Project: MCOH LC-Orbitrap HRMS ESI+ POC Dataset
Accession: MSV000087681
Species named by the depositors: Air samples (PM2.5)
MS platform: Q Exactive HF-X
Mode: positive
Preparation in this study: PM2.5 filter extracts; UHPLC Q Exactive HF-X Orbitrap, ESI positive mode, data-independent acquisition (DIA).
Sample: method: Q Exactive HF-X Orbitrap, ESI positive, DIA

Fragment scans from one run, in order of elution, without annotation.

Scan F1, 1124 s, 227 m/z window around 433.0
big peaks, > 25 %:
107.0505,100.1156,98.9877,83.0931,57.0702,55.0546
mid-size peaks, 5–25 %:
419.3530,359.0286,343.3071,227.1757,210.1491,182.1542,167.0705,149.0599,127.1119,123.1170,111.0442,110.0602,109.1013,105.0712,100.0792,97.1046,95.0899,93.0742,91.0627,91.0595,85.1080,83.0567,82.0726,81.0773,79.0591,73.0469,71.0856,69.0700,67.0544,62.9820

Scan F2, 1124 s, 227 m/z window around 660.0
big peaks, > 25 %:
589.5195,239.0950,237.0794,210.1491,182.1542,167.0556,149.0451,100.1156,95.0899,91.0626,83.0931,81.0773,73.0469,69.0700,57.0702,55.0546
mid-size peaks, 5–25 %:
590.5228,553.4595,355.0700,299.0619,238.0796,225.0431,223.0639,209.1651,128.9536,128.0707,121.1013,111.0442,109.1013,107.0504,97.1046,93.0742,79.0591,71.0856,67.0544,62.9820

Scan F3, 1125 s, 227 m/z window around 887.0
big peaks, > 25 %:
445.1203,429.0891,372.1023,371.1015,359.0287,355.0701,299.0619,285.0099,225.0432,167.0556,91.0626,73.0469
mid-size peaks, 5–25 %:
519.1396,503.1079,447.1196,446.1209,431.0872,430.0896,373.1001,361.0262,360.0291,357.0679,356.0708,301.0588,300.0623,297.0828,287.0066,286.0100,281.0512,268.9789,239.0952,237.0795,223.0639,149.0451,128.9536,95.0900

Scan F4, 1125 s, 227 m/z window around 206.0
big peaks, > 25 %:
100.1156,78.9992
mid-size peaks, 5–25 %:
181.0860,149.0236,111.0206,107.0505,105.0461,101.1179,98.9877,95.0899,95.0536,91.0595,83.0931,81.0774,79.0591,69.0701,67.0544,65.0388,62.9820,59.0495,57.0702,55.0546,53.0390,51.0234
small peaks, ≤ 5 %:
149.0599,111.0442,109.1013,107.0869,105.0711,105.0349,100.0792,93.0742,77.0410,55.0182,53.0026,50.0155

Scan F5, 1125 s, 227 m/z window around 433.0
big peaks, > 25 %:
107.0505,100.1156,98.9876,83.0931,57.0702,55.0546
mid-size peaks, 5–25 %:
419.3528,359.0287,343.3069,227.1756,213.1778,210.1491,182.1541,167.0705,149.0599,127.1119,123.1169,111.0441,109.1013,105.0712,100.0792,97.1046,95.0899,93.0742,91.0627,91.0595,85.1080,83.0567,82.0727,81.0773,79.0591,73.0469,71.0856,69.0700,67.0544,62.9820

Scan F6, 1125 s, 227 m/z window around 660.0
big peaks, > 25 %:
589.5194,239.0951,237.0794,210.1491,182.1542,167.0556,149.0451,100.1156,95.0899,91.0626,83.0931,81.0773,73.0469,69.0700,67.0544,57.0702,55.0546
mid-size peaks, 5–25 %:
590.5228,553.4601,551.5037,355.0699,299.0619,225.0431,223.0638,209.1650,128.9536,128.0707,111.0442,109.1013,107.0869,107.0503,97.1046,93.0742,79.0591,71.0856,62.9820

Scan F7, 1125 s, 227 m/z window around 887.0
big peaks, > 25 %:
445.1204,429.0892,371.1016,359.0287,355.0702,299.0620,285.0099,225.0432,167.0557,91.0626,73.0469
mid-size peaks, 5–25 %:
519.1394,503.1079,447.1195,446.1209,431.0871,430.0898,373.1003,372.1022,361.0261,360.0291,357.0680,356.0706,301.0588,300.0623,287.0066,286.0100,281.0514,268.9788,239.0952,237.0796,223.0639,149.0451,128.9536,95.0900,81.0774

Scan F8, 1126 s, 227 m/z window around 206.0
big peaks, > 25 %:
100.1156,78.9992
mid-size peaks, 5–25 %:
181.0861,149.0599,149.0235,111.0206,107.0505,101.1179,98.9876,95.0535,91.0595,83.0931,81.0774,79.0591,67.0544,65.0388,62.9820,59.0495,57.0702,55.0546,53.0390
small peaks, ≤ 5 %:
115.0544,111.0442,109.1013,107.0868,105.0711,105.0460,100.0792,95.0900,93.0742,87.0500,77.0410,69.0700,55.0182,51.0233,50.0155

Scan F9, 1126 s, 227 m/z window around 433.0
big peaks, > 25 %:
107.0505,100.1156,98.9876,83.0931,57.0702,55.0546
mid-size peaks, 5–25 %:
419.3528,343.3070,227.1754,213.1778,210.1491,182.1542,167.0705,149.0599,149.0235,127.1119,111.0441,109.1013,105.0712,101.1179,100.0792,97.1046,95.0899,93.0742,91.0626,91.0595,85.1080,83.0568,82.0727,81.0773,79.0591,73.0469,71.0856,69.0700,67.0544,62.9820

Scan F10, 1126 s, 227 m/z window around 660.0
big peaks, > 25 %:
589.5198,239.0952,237.0795,210.1491,182.1542,167.0557,100.1156,95.0900,91.0626,83.0931,81.0774,73.0469,69.0701,67.0544,57.0702,55.0546
mid-size peaks, 5–25 %:
590.5230,553.4599,551.5040,355.0704,225.0432,223.0639,209.1651,149.0451,128.9536,128.0708,121.1013,111.0442,109.1014,107.0869,107.0504,97.1046,93.0743,79.0591,71.0857,62.9820

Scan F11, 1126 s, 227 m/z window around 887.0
big peaks, > 25 %:
445.1204,429.0892,371.1015,359.0287,355.0702,299.0620,285.0099,225.0432,167.0557,91.0627,73.0469
mid-size peaks, 5–25 %:
519.1396,503.1080,447.1199,446.1210,431.0873,430.0899,373.1006,372.1022,361.0262,360.0291,357.0679,356.0708,301.0588,300.0623,287.0067,286.0100,281.0514,268.9788,239.0952,237.0795,223.0639,149.0451,128.9537,95.0900,81.0774

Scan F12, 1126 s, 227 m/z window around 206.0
big peaks, > 25 %:
100.1156,78.9992
mid-size peaks, 5–25 %:
181.0860,149.0600,149.0235,111.0206,107.0505,101.1179,98.9876,95.0536,91.0595,83.0931,81.0773,79.0591,67.0544,65.0388,62.9820,59.0495,57.0702,55.0546,53.0390,51.0233
small peaks, ≤ 5 %:
142.9670,111.0442,109.1013,107.0868,105.0461,105.0349,100.0792,95.0900,93.0743,87.0501,77.0410,69.0700,55.0182,50.0155
